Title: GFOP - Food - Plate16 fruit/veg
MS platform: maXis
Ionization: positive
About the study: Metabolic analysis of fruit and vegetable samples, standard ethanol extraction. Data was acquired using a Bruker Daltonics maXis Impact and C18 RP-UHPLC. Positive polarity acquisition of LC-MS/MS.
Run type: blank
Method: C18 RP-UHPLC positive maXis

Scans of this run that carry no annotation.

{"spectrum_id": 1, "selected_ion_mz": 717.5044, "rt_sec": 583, "productMz": [148.999,183.041,239.236,263.235,573.491,575.504,576.509,577.518,578.523,679.455], "y": [6,7,5,8,10,100,29,39,15,5]}

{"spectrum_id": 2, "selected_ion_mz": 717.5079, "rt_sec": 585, "productMz": [81.071,115.074,313.275,389.247,447.291,573.490,575.503,576.509,577.513,578.516], "y": [8,7,7,7,7,12,100,40,32,13]}

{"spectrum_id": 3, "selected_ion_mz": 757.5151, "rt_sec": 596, "productMz": [184.073,185.077,389.249,447.294,505.337,563.375,575.506,629.550,755.458,757.517], "y": [81,5,4,4,4,4,4,4,5,100]}

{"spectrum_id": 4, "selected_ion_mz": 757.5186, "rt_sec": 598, "productMz": [175.136,184.073,185.075,186.124,389.249,505.331,575.505,629.554,755.452,757.515], "y": [6,100,4,6,5,3,8,4,5,75]}

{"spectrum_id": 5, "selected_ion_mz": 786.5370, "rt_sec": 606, "productMz": [184.073,185.079,186.124,389.252,505.340,599.508,601.515,621.414,784.590,786.539], "y": [100,8,4,4,6,4,4,4,4,90]}

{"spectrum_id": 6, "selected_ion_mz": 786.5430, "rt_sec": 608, "productMz": [184.073,185.078,186.125,389.245,447.295,505.339,601.525,621.420,679.460,786.538], "y": [92,5,3,3,6,3,3,5,3,100]}

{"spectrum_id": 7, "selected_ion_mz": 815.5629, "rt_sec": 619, "productMz": [157.103,157.122,184.074,337.103,447.294,621.415,675.628,676.637,679.456,815.559], "y": [3,3,14,4,3,3,26,10,3,100]}

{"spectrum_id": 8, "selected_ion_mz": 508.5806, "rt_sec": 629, "productMz": [506.566,508.581], "y": [4,100]}

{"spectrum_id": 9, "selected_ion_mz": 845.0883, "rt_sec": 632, "productMz": [117.090,184.073,505.333,563.373,621.409,622.420,661.616,662.619,843.579,845.083], "y": [2,8,4,3,2,2,7,3,13,100]}

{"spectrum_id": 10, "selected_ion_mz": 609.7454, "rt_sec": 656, "productMz": [282.274,389.251,430.374,447.294,607.527,609.746], "y": [6,8,9,6,6,100]}

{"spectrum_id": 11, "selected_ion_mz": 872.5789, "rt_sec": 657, "productMz": [87.045,200.124,417.254,475.284,533.336,591.370,649.411,707.454,765.507,872.577], "y": [5,8,4,6,8,4,5,7,4,100]}

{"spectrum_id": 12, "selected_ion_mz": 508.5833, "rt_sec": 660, "productMz": [507.332,508.335,508.581], "y": [8,5,100]}

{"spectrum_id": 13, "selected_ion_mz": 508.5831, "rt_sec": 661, "productMz": [282.319,508.582], "y": [3,100]}

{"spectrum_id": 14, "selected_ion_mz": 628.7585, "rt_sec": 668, "productMz": [467.316,563.381,621.412,628.761], "y": [4,5,5,100]}

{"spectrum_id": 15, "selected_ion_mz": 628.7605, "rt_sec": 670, "productMz": [389.247,409.769,438.292,447.289,496.339,505.344,621.413,628.759], "y": [5,4,4,8,3,3,5,100]}

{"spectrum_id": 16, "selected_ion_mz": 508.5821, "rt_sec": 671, "productMz": [226.215,253.260,254.248,255.250,271.270,281.294,282.278,283.277,299.308,508.581], "y": [5,7,56,9,7,7,51,6,10,100]}

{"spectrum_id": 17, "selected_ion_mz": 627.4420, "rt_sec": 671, "productMz": [389.244,409.264,447.293,505.337,563.379,624.033,624.401,625.038,625.307], "y": [23,16,13,13,17,100,13,32,22]}

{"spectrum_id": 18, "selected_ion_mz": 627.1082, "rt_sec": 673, "productMz": [313.209,380.246,389.250,409.268,563.379,621.420,624.034,624.380,625.045,625.324], "y": [11,11,16,15,12,12,100,12,15,11]}

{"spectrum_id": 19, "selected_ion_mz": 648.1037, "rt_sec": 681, "productMz": [447.298,466.299,648.106], "y": [10,7,100]}

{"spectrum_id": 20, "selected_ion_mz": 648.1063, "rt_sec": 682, "productMz": [389.249,438.288,467.307,505.334,563.387,621.429,648.106], "y": [4,5,4,5,5,4,100]}

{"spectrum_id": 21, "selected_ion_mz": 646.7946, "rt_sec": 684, "productMz": [233.174,380.245,380.751,438.789,447.293,505.339,525.375,563.377,621.430], "y": [100,81,90,55,63,91,56,63,70]}

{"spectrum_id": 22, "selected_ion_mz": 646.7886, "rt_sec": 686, "productMz": [331.206,409.267,438.286,438.786,447.290,505.340,621.428,632.421], "y": [34,79,39,38,100,49,36,53]}

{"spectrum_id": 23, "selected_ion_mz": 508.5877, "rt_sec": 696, "productMz": [506.571,508.582], "y": [5,100]}

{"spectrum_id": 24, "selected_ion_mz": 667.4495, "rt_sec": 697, "productMz": [87.045,117.091,389.260,447.289,563.384,622.035,651.770,667.447], "y": [6,6,6,10,5,7,6,100]}

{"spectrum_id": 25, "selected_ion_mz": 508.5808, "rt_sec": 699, "productMz": [135.121,282.318,508.582], "y": [3,3,100]}

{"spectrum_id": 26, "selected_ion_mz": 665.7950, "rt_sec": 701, "productMz": [380.246,389.255,409.269,447.290,452.290,467.312,496.336,525.357,563.377,652.111], "y": [71,93,58,81,74,100,63,54,59,72]}

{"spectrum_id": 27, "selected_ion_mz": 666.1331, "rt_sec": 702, "productMz": [117.092,186.128,215.148,429.276,447.295,467.304,475.293,505.339,563.372,621.421], "y": [50,54,48,52,51,62,52,100,61,74]}

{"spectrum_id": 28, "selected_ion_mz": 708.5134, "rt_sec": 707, "productMz": [495.265,496.268,551.327,552.336,553.335,607.390,608.399,663.453,664.458,665.458], "y": [72,18,100,44,10,95,47,98,49,14]}

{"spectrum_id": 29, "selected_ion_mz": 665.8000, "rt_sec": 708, "productMz": [383.143,439.205,495.265,496.272,497.276,551.329,552.335,607.391,608.396,663.450], "y": [10,22,100,32,7,73,35,38,23,15]}

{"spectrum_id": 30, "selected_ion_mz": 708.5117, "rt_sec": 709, "productMz": [439.203,495.267,496.272,551.329,552.331,607.392,608.393,663.453,664.460,665.460], "y": [13,63,23,96,37,100,42,71,40,11]}

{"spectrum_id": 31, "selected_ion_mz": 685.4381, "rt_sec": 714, "productMz": [87.043,394.745,417.247,423.262,438.290,649.423,670.784,671.443,683.442,685.437], "y": [4,4,5,4,4,4,6,4,5,100]}

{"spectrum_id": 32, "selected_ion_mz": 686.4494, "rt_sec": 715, "productMz": [447.287,475.290,481.309,533.347,539.350,686.449], "y": [7,7,6,6,6,100]}

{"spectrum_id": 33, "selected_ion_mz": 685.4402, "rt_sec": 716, "productMz": [389.252,533.331,669.637,683.430,685.436], "y": [7,8,6,10,100]}

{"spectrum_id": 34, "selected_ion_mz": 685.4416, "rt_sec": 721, "productMz": [215.141,380.248,389.247,429.284,438.795,467.306,505.347,679.465,683.435,685.438], "y": [11,20,15,13,11,16,11,14,17,100]}

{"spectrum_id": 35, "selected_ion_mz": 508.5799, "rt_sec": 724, "productMz": [505.337,508.581], "y": [4,100]}

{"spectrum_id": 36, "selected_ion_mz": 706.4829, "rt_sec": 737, "productMz": [389.253,496.832,663.459,706.482], "y": [7,5,8,100]}

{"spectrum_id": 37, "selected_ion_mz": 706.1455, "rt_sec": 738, "productMz": [525.352,563.374,706.147], "y": [5,6,100]}

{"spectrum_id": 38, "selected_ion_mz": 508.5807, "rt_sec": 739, "productMz": [506.569,508.581], "y": [5,100]}

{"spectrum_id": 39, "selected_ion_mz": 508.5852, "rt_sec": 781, "productMz": [505.331,508.580], "y": [5,100]}
